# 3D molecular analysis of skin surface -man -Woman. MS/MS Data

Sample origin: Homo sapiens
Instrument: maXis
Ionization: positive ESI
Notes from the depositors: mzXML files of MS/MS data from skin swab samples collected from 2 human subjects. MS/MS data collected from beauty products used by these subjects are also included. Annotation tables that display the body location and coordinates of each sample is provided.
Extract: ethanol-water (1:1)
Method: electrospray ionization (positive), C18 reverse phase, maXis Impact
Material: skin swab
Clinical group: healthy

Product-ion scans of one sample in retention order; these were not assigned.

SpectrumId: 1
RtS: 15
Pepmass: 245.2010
Mz: [114.063, 158.079, 202.992, 198.934, 209.980, 112.046, 185.014, 101.956, 196.819, 204.974, 118.881, 116.861, 140.883, 204.836, 110.041, 112.128, 117.887, 149.977, 184.944, 114.862, 157.989, 217.024]
intensity: [100, 95, 57, 36, 33, 29, 29, 29, 28, 28, 27, 25, 25, 25, 25, 25, 25, 25, 25, 24, 23, 23]

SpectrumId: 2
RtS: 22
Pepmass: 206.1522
Mz: [188.124, 170.115, 144.987, 130.043, 113.007, 146.044, 160.052, 124.090, 159.926, 188.079, 100.036, 150.054, 187.073, 162.805, 114.010, 188.051, 159.084, 193.807, 120.107]
intensity: [100, 90, 55, 53, 48, 46, 46, 41, 39, 36, 34, 34, 32, 31, 31, 30, 24, 19, 19]

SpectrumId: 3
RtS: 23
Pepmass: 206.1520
Mz: [188.126, 170.115, 167.140, 105.017, 161.040, 111.052, 146.075, 102.063, 131.101, 97.067, 130.084, 162.075, 171.100, 186.078, 147.073, 154.964, 176.021, 189.093, 147.111, 120.077, 132.082, 159.069]
intensity: [100, 66, 64, 44, 36, 35, 33, 32, 29, 26, 25, 24, 24, 24, 24, 23, 23, 23, 21, 20, 20, 19]

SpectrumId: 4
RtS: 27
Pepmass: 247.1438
Mz: [245.094, 227.103, 183.104, 198.105, 118.088, 208.134, 111.013, 200.136, 166.085, 112.021, 108.041, 109.063, 147.024, 102.053, 112.074, 229.123, 228.967, 201.122, 212.077, 222.915, 221.032, 184.096]
intensity: [100, 53, 51, 50, 49, 49, 45, 45, 42, 41, 40, 39, 38, 37, 37, 36, 35, 34, 34, 34, 32, 31]

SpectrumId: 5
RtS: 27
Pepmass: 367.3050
Mz: [160.131, 166.082, 218.173, 229.096, 121.089, 206.132, 291.953, 365.268, 272.856, 207.113, 307.103, 365.116, 137.986, 146.126, 161.035, 365.199, 350.138, 331.045, 98.097, 114.055, 274.924, 235.105]
intensity: [100, 72, 66, 30, 29, 29, 28, 28, 24, 23, 23, 23, 23, 23, 23, 22, 22, 20, 19, 19, 19, 18]

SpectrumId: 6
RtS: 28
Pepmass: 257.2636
Mz: [239.145, 129.069, 160.027, 177.946, 84.044, 242.155, 166.083, 221.074, 110.069, 195.114, 189.156, 131.001, 174.985, 237.139, 197.062, 242.009, 130.046, 160.132, 120.079, 151.092]
intensity: [100, 49, 39, 37, 35, 35, 33, 33, 28, 27, 26, 24, 23, 23, 20, 20, 18, 18, 15, 15]

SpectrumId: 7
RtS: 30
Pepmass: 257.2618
Mz: [239.146, 240.171, 251.127, 175.122, 236.056, 125.981, 230.962, 210.079, 211.018, 166.082, 237.179, 174.985, 230.043, 209.160, 203.171, 243.147, 186.924, 198.072, 210.989, 158.057, 203.251, 255.124]
intensity: [100, 39, 34, 32, 29, 29, 29, 28, 28, 27, 27, 26, 26, 24, 24, 24, 21, 21, 21, 15, 15, 15]

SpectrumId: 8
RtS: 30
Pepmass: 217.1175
Mz: [132.100, 142.051, 94.063, 215.117, 138.935, 157.022, 165.969, 132.080, 161.996, 173.126, 112.036, 125.063, 174.990, 128.986, 137.888, 148.976, 193.804, 168.179]
intensity: [100, 79, 78, 68, 66, 60, 60, 54, 54, 54, 53, 50, 50, 49, 49, 49, 49, 38]

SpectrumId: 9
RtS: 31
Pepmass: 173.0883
Mz: [159.074, 130.998, 121.014, 129.114, 142.043, 120.020, 138.118, 167.141, 129.029, 132.023, 158.004, 113.936, 111.046, 110.971, 100.062, 128.047, 160.125, 119.080, 115.035, 158.112, 100.104]
intensity: [100, 65, 64, 59, 55, 54, 53, 52, 51, 48, 44, 42, 41, 40, 37, 37, 37, 34, 32, 28, 24]

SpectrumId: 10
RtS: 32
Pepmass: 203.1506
Mz: [188.069, 105.998, 141.106, 133.097, 103.074, 118.066, 132.080, 132.103, 182.087, 136.969, 95.081, 188.095, 160.085, 141.051, 143.072, 112.030, 191.242, 146.061, 170.060, 172.096, 201.119, 142.122]
intensity: [100, 39, 38, 36, 35, 35, 34, 33, 33, 32, 31, 31, 31, 29, 29, 28, 27, 26, 25, 25, 25, 24]

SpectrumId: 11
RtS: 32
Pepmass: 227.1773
Mz: [225.108, 207.004, 151.041, 156.039, 147.056, 150.984, 184.918, 116.115, 207.061, 120.053, 165.050, 205.059, 209.102, 179.068, 200.009, 211.102, 81.075, 114.996, 185.926, 116.070, 225.051, 225.191]
intensity: [100, 90, 77, 67, 65, 64, 64, 57, 57, 56, 54, 51, 51, 50, 50, 50, 49, 46, 46, 45, 44, 44]

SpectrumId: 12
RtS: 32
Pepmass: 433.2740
Mz: [228.120, 229.124, 275.099, 178.185, 379.162, 424.130, 218.972, 286.033, 331.229, 340.001, 339.106, 431.234, 154.044, 230.131, 184.102, 229.145, 289.070, 370.988, 243.156, 186.094, 340.974, 344.003]
intensity: [100, 33, 27, 26, 24, 23, 22, 22, 22, 21, 21, 21, 19, 19, 19, 19, 19, 18, 18, 16, 16, 16]

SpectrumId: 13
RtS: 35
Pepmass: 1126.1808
Mz: [205.093, 982.400, 712.296, 533.269, 315.092, 996.699, 207.102, 502.780, 847.992, 1050.580, 726.532, 710.846, 921.992, 1040.805, 1098.784, 189.071, 1077.984, 977.840, 1002.853, 844.836, 889.181, 1069.826]
intensity: [100, 35, 34, 32, 30, 30, 30, 30, 30, 29, 28, 27, 27, 27, 27, 26, 26, 26, 25, 24, 24, 24]

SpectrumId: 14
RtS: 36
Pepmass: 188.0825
Mz: [146.059, 118.064, 143.116, 144.086, 115.049, 142.062, 149.969, 117.058, 147.061, 145.934, 171.058, 113.963, 164.976, 170.058, 105.884, 143.068, 186.092, 119.063, 157.102, 145.953, 140.997, 132.112]
intensity: [100, 50, 50, 35, 31, 25, 25, 24, 24, 23, 23, 23, 22, 21, 19, 19, 17, 12, 9, 9, 8, 7]

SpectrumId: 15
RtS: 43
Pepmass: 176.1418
Mz: [159.073, 158.117, 111.101, 112.026, 138.118, 159.014, 141.101, 119.002, 157.083, 148.100, 158.959, 129.111, 134.994, 142.124, 174.085, 115.092, 140.103, 160.064, 114.089, 161.030, 115.036, 130.123]
intensity: [100, 85, 74, 55, 53, 53, 52, 48, 47, 45, 43, 42, 41, 40, 37, 35, 35, 35, 35, 35, 33, 33]

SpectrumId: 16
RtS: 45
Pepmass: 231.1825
Mz: [229.119, 183.111, 118.087, 229.017, 229.151, 213.064, 188.122, 161.017, 181.082, 209.059, 151.033, 212.103, 229.082, 229.180, 116.961, 117.960, 216.046, 136.041, 116.070, 200.009, 121.949, 170.040]
intensity: [100, 87, 77, 66, 54, 45, 40, 38, 38, 38, 37, 37, 36, 35, 34, 34, 34, 33, 32, 31, 30, 29]

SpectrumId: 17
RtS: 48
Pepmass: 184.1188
Mz: [141.954, 86.968, 142.963, 112.950, 125.049, 125.098, 146.930, 172.985, 144.894, 182.087, 165.053, 167.112, 165.096, 125.984, 128.078, 128.983, 144.985, 172.838, 167.068, 127.889, 143.117, 174.225]
intensity: [100, 57, 57, 44, 44, 44, 44, 43, 41, 41, 40, 39, 38, 36, 36, 29, 29, 26, 25, 23, 23, 18]

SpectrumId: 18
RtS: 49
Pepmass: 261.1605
Mz: [199.101, 170.045, 244.123, 184.972, 245.118, 148.037, 213.948, 245.071, 149.131, 233.065, 112.023, 196.068, 221.029, 128.988, 161.910, 187.027, 226.926, 198.102, 200.200, 224.183, 223.049, 120.955]
intensity: [100, 92, 92, 90, 76, 73, 73, 68, 66, 65, 63, 61, 61, 60, 60, 60, 60, 56, 53, 42, 34, 32]

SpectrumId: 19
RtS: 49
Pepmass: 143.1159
Mz: [112.028, 141.146, 104.008]
intensity: [100, 58, 53]

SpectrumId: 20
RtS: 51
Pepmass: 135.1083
Mz: [98.095, 119.013, 116.104, 118.062, 120.112, 133.072]
intensity: [100, 89, 82, 73, 73, 64]

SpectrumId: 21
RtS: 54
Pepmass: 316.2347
Mz: [105.070, 116.074, 216.233, 305.227, 103.121, 115.978, 149.066, 171.968, 254.107, 312.192, 257.024, 132.098, 226.994, 157.080, 221.213, 226.007, 297.032, 147.116, 296.860, 182.087, 301.031, 267.970]
intensity: [100, 100, 100, 98, 92, 85, 82, 76, 76, 73, 71, 69, 69, 68, 68, 58, 56, 55, 53, 52, 48, 44]

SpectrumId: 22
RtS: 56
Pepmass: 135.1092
Mz: [106.033, 116.108]
intensity: [100, 82]

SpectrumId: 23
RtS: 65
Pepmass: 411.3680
Mz: [409.329, 265.049, 228.079, 317.119, 181.065, 320.111, 353.209, 294.967, 194.078, 159.089, 226.905, 392.957, 322.154, 391.105, 323.223, 339.803, 215.192, 94.989]
intensity: [100, 74, 69, 68, 66, 63, 60, 58, 57, 54, 52, 52, 49, 48, 45, 29, 18, 8]

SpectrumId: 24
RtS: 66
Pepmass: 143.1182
Mz: [103.036, 116.108, 97.063, 126.097, 97.098, 99.077, 125.096]
intensity: [100, 79, 72, 70, 67, 52, 44]

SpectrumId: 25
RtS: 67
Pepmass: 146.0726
Mz: [129.116, 138.119, 120.107, 95.038, 128.954, 110.096, 110.981, 111.103, 125.042, 141.141, 117.049, 144.171, 138.161, 144.062]
intensity: [100, 67, 61, 37, 37, 33, 33, 32, 30, 24, 20, 13, 8, 5]

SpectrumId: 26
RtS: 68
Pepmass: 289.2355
Mz: [229.113, 143.108, 245.925, 179.069, 213.118, 133.063, 132.103, 173.058, 270.177, 202.077, 229.051, 229.005, 245.962, 287.053, 225.217, 227.016, 243.233, 160.132, 168.987, 271.201, 273.204, 171.014]
intensity: [100, 96, 96, 86, 86, 84, 82, 73, 73, 71, 71, 69, 69, 69, 65, 65, 59, 53, 53, 53, 45, 41]

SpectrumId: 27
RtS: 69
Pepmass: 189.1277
Mz: [89.051, 139.980, 119.069, 132.098, 110.970, 115.056, 143.103, 169.018, 154.966, 112.990, 142.917, 147.969, 128.945, 170.970, 167.977, 146.058]
intensity: [100, 83, 80, 78, 77, 73, 70, 68, 60, 57, 55, 55, 53, 50, 48, 27]

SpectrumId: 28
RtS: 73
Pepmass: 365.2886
Mz: [167.068, 130.998, 161.108, 342.173, 337.978, 230.133, 271.087, 160.130, 281.136, 305.209, 232.072, 304.201, 234.824]
intensity: [100, 94, 94, 79, 73, 71, 57, 51, 51, 49, 44, 33, 29]

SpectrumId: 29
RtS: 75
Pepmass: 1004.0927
Mz: [943.994, 944.985, 829.752, 837.560, 947.023, 796.560, 739.866, 891.820, 642.767, 734.376, 736.298, 754.663, 776.801, 831.765, 900.829, 156.081, 701.446, 294.095, 510.249, 890.893, 680.402, 696.889]
intensity: [100, 62, 46, 46, 44, 42, 38, 38, 34, 33, 32, 31, 30, 30, 30, 30, 30, 29, 29, 29, 28, 28]

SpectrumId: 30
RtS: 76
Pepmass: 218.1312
Mz: [173.073, 171.084, 102.054, 174.986, 207.204, 216.130, 199.134, 141.084, 199.027]
intensity: [100, 80, 72, 62, 59, 51, 49, 36, 26]

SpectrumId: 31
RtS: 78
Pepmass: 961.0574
Mz: [816.540, 867.778, 276.139, 579.956, 287.110, 297.144, 554.102, 283.088, 593.114, 434.856, 605.846, 828.927, 768.592, 670.879, 670.390, 666.983, 670.091]
intensity: [100, 79, 67, 61, 58, 58, 58, 54, 53, 51, 51, 42, 33, 32, 21, 19, 11]

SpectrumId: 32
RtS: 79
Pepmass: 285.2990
Mz: [177.113, 244.233, 156.093, 225.113, 283.151, 223.090, 226.072, 112.025, 184.012, 205.087, 230.154, 263.053, 92.078, 245.030, 104.054, 236.997, 93.069, 133.088, 193.012, 205.980, 129.085, 157.122]
intensity: [100, 98, 93, 90, 85, 83, 83, 81, 76, 76, 75, 75, 71, 71, 68, 68, 66, 66, 64, 61, 59, 59]

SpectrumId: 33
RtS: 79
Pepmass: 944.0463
Mz: [709.540, 757.088, 314.230, 707.881, 562.722, 815.062, 853.760, 641.532, 754.844, 817.774, 798.837, 820.377, 860.699, 867.116, 549.861, 757.739, 684.900, 709.688, 701.326]
intensity: [100, 97, 92, 92, 84, 84, 84, 79, 79, 79, 76, 76, 68, 66, 63, 42, 34, 34, 13]

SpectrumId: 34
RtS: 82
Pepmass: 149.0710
Mz: [132.002, 104.034, 141.134, 84.962]
intensity: [100, 68, 65, 9]

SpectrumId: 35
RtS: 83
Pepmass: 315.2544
Mz: [160.926, 183.130, 277.136, 134.968, 259.121, 259.845, 102.091, 220.216, 239.042, 165.019, 297.295, 160.016, 269.108, 313.222, 221.026, 211.063]
intensity: [100, 94, 91, 83, 82, 80, 72, 70, 70, 69, 69, 65, 61, 56, 44, 35]

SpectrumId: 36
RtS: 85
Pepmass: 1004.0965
Mz: [943.994, 816.864, 944.067, 190.005, 676.846, 238.127, 910.946, 912.881, 752.238, 838.160, 611.285, 811.775, 715.979, 498.761, 635.969, 664.487, 653.162, 931.689, 944.990, 962.241, 629.891, 698.871]
intensity: [100, 83, 56, 52, 51, 47, 47, 45, 43, 43, 41, 41, 40, 39, 38, 38, 35, 33, 32, 32, 31, 30]

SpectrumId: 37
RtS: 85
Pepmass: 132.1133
Mz: [130.156, 112.025, 112.988, 98.097, 75.064]
intensity: [100, 51, 50, 44, 17]

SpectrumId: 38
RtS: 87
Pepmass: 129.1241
Mz: [127.107, 86.517, 127.035, 120.000, 120.544]
intensity: [100, 98, 90, 58, 24]

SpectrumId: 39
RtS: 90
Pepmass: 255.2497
Mz: [239.145, 147.930, 249.106, 135.119, 99.087, 234.919, 253.107, 195.222, 123.050, 227.979, 241.154, 111.115, 181.100, 207.127, 253.146, 97.096, 219.208, 212.851, 216.988, 197.982, 197.075, 174.987]
intensity: [100, 45, 42, 41, 40, 40, 40, 37, 37, 37, 37, 35, 35, 35, 31, 29, 29, 27, 25, 24, 24, 21]

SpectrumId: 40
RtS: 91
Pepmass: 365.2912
Mz: [251.084, 160.131, 304.264, 351.118, 218.174, 306.270, 232.150, 289.005, 128.976, 330.259, 292.964, 350.257, 273.014, 348.115, 302.925, 303.248, 136.076, 268.968, 131.069, 344.356]
intensity: [100, 80, 79, 79, 77, 75, 70, 70, 69, 69, 64, 59, 56, 56, 54, 54, 51, 39, 31, 30]

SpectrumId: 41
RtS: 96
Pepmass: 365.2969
Mz: [276.861, 263.099, 242.969, 241.000, 347.246, 151.045, 305.017, 322.186, 233.153, 160.130, 325.204, 143.074, 209.160, 304.983, 161.136, 267.072, 232.155, 232.051, 298.927, 266.925, 300.895, 305.355]
intensity: [100, 85, 79, 77, 77, 74, 74, 72, 69, 67, 66, 64, 64, 61, 57, 56, 54, 49, 49, 48, 44, 43]

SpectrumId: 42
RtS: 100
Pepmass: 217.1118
Mz: [165.091, 145.086, 184.109, 97.965, 107.081, 174.988, 144.076, 192.035, 157.074]
intensity: [100, 83, 82, 80, 67, 65, 62, 53, 23]

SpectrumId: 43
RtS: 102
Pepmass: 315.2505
Mz: [221.027, 295.219, 313.218, 253.105, 274.950, 176.087, 272.221, 297.113, 150.058, 165.093, 279.234, 281.192, 313.196, 152.057, 197.126, 254.211, 211.072, 160.021, 134.959, 257.276, 229.011, 252.893]
intensity: [100, 78, 66, 59, 59, 58, 58, 58, 54, 54, 53, 53, 50, 47, 46, 45, 43, 42, 41, 41, 38, 35]

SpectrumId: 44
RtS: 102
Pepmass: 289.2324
Mz: [179.086, 195.097, 177.052, 160.059, 129.053, 160.137, 273.217, 229.123, 139.038, 271.185, 229.976, 124.047, 136.980, 165.052, 159.966, 227.007, 95.054, 200.014, 140.039, 156.820, 271.083, 195.000]
intensity: [100, 96, 94, 90, 88, 81, 81, 75, 73, 73, 71, 69, 69, 69, 67, 67, 65, 65, 63, 63, 60, 56]

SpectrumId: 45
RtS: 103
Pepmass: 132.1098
Mz: [112.026, 82.953, 130.164, 103.020, 111.015, 98.095, 113.963, 112.867, 112.135, 103.076]
intensity: [100, 60, 51, 45, 45, 39, 36, 24, 20, 8]

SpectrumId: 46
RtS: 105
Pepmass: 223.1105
Mz: [177.007, 141.958, 176.013, 168.954, 164.999, 192.996, 200.986, 182.945, 167.050, 204.111, 138.967, 174.998, 96.089, 221.082, 130.998, 155.142, 167.071, 202.927, 184.988, 213.078, 183.980, 88.020]
intensity: [100, 91, 58, 56, 54, 54, 54, 52, 51, 51, 48, 47, 46, 46, 43, 42, 38, 38, 37, 36, 25, 24]

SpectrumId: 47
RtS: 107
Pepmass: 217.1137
Mz: [144.077, 199.005, 129.001, 199.132, 145.082, 125.983, 193.004, 199.056, 215.136, 106.844, 155.056, 213.115, 159.094, 181.046, 153.097, 158.930, 189.057, 200.144, 215.087, 114.146, 183.098, 201.105]
intensity: [100, 32, 28, 27, 26, 25, 23, 23, 23, 22, 22, 22, 22, 22, 21, 20, 20, 19, 19, 17, 15, 15]

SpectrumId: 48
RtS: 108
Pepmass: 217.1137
Mz: [144.080, 155.031, 111.019, 183.099, 215.166, 143.072, 193.006, 74.934, 118.070, 172.990, 174.995, 197.998, 199.949, 128.976, 199.969, 199.095, 157.067, 156.972, 128.051, 182.982, 178.980, 145.138]
intensity: [100, 70, 66, 66, 58, 57, 57, 56, 52, 51, 51, 49, 48, 46, 44, 43, 42, 41, 38, 37, 27, 16]

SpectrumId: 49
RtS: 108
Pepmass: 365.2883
Mz: [142.126, 275.066, 232.153, 160.135, 181.012, 323.992, 303.084, 358.257, 131.068, 153.163, 262.012, 251.095]
intensity: [100, 96, 94, 91, 89, 83, 72, 72, 68, 60, 60, 15]

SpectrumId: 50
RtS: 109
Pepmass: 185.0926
Mz: [183.096, 141.959, 165.087, 104.040, 103.036, 112.025, 103.096, 127.094, 157.049, 145.100, 183.061, 125.060, 162.039, 97.970, 166.092, 144.000, 140.107, 161.973, 117.058, 123.074, 116.961, 159.968]
intensity: [100, 42, 42, 31, 30, 28, 28, 26, 26, 26, 26, 25, 25, 24, 23, 23, 22, 21, 20, 20, 19, 19]

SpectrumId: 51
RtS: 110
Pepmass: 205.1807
Mz: [129.112, 158.139, 120.109, 142.121, 115.039, 147.056, 118.066, 107.906, 187.972, 121.104, 138.117, 169.210]
intensity: [100, 48, 47, 45, 44, 39, 38, 36, 36, 29, 10, 7]

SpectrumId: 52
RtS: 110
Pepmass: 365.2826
Mz: [160.138, 170.109, 257.819, 142.126, 348.185, 131.002, 232.176, 161.136, 120.081, 323.169, 298.312, 170.931, 273.129, 216.098, 303.133]
intensity: [100, 81, 68, 63, 62, 59, 54, 53, 51, 51, 49, 46, 46, 43, 35]

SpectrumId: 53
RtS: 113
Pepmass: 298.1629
Mz: [257.249, 283.182, 169.119, 169.080, 240.268, 166.080, 241.105, 138.993, 221.088, 275.257, 281.009, 279.177, 209.157, 115.071, 269.327, 176.859, 256.953, 237.123, 263.121, 250.106, 134.966, 141.955]
intensity: [100, 57, 45, 43, 41, 40, 39, 38, 38, 38, 38, 37, 35, 33, 33, 32, 31, 27, 27, 25, 24, 22]

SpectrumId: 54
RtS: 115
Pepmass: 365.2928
Mz: [232.148, 203.125, 233.074, 202.083, 233.165, 322.246, 306.245, 305.090, 318.091, 303.145, 115.092, 167.063, 137.055, 145.014, 305.243, 363.140, 295.168, 167.145, 305.021, 324.852, 319.160, 301.334]
intensity: [100, 62, 59, 55, 54, 53, 52, 51, 51, 48, 47, 45, 44, 43, 43, 41, 39, 38, 37, 33, 32, 31]

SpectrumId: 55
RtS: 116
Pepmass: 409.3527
Mz: [276.217, 218.173, 160.135, 316.064, 222.057, 380.426, 349.199, 229.117, 372.353, 142.124, 279.809, 368.221, 229.017, 330.053, 390.366, 318.975, 143.127, 171.087, 321.119, 406.027, 164.914, 347.153]
intensity: [100, 58, 47, 45, 43, 43, 42, 38, 37, 36, 35, 34, 30, 30, 30, 29, 24, 24, 23, 23, 22, 20]

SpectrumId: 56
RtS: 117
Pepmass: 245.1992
Mz: [187.093, 169.094, 201.057, 207.137, 156.071, 159.114, 189.092, 152.074, 227.133, 229.008, 243.180, 131.103, 102.095, 123.081, 127.069, 107.052, 129.101, 210.945, 213.150, 202.114]
intensity: [100, 70, 65, 61, 54, 54, 51, 49, 48, 47, 47, 44, 43, 42, 39, 36, 31, 29, 24, 11]

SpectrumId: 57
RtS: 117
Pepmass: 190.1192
Mz: [144.101, 161.075, 114.148, 172.117, 149.967, 172.091, 146.971, 169.972, 178.964, 167.977, 170.068, 188.070, 165.185]
intensity: [100, 46, 36, 36, 34, 34, 30, 30, 30, 25, 24, 17, 13]

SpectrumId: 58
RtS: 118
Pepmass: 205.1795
Mz: [167.137, 129.114, 196.160, 163.031, 102.099, 120.107, 158.136, 188.065, 123.081, 167.071, 169.083, 160.962, 142.114, 167.995, 186.078, 161.093, 155.075, 187.149, 158.981, 187.108, 164.912, 175.201]
intensity: [100, 85, 48, 44, 43, 43, 43, 39, 38, 37, 37, 37, 32, 30, 30, 30, 29, 25, 23, 23, 16, 6]

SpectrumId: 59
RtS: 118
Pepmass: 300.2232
Mz: [137.056, 122.033, 283.170, 231.094, 195.119, 259.063, 121.058, 257.255, 191.181, 273.107, 282.101, 113.066, 133.085, 153.070, 239.151, 284.170, 175.108, 220.006, 205.027, 107.048, 209.088, 199.173]
intensity: [100, 65, 56, 39, 33, 33, 32, 29, 29, 29, 29, 28, 28, 28, 28, 28, 24, 24, 24, 23, 23, 22]

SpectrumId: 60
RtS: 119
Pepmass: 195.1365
Mz: [112.025, 193.142, 181.033, 133.072, 141.138, 134.998, 98.097, 151.951, 106.064, 105.074, 154.971, 171.037, 134.061, 154.123, 138.082, 192.976, 175.148, 177.002, 138.838, 174.964]
intensity: [100, 88, 86, 85, 85, 81, 80, 76, 73, 71, 69, 69, 61, 56, 44, 44, 41, 29, 27, 25]
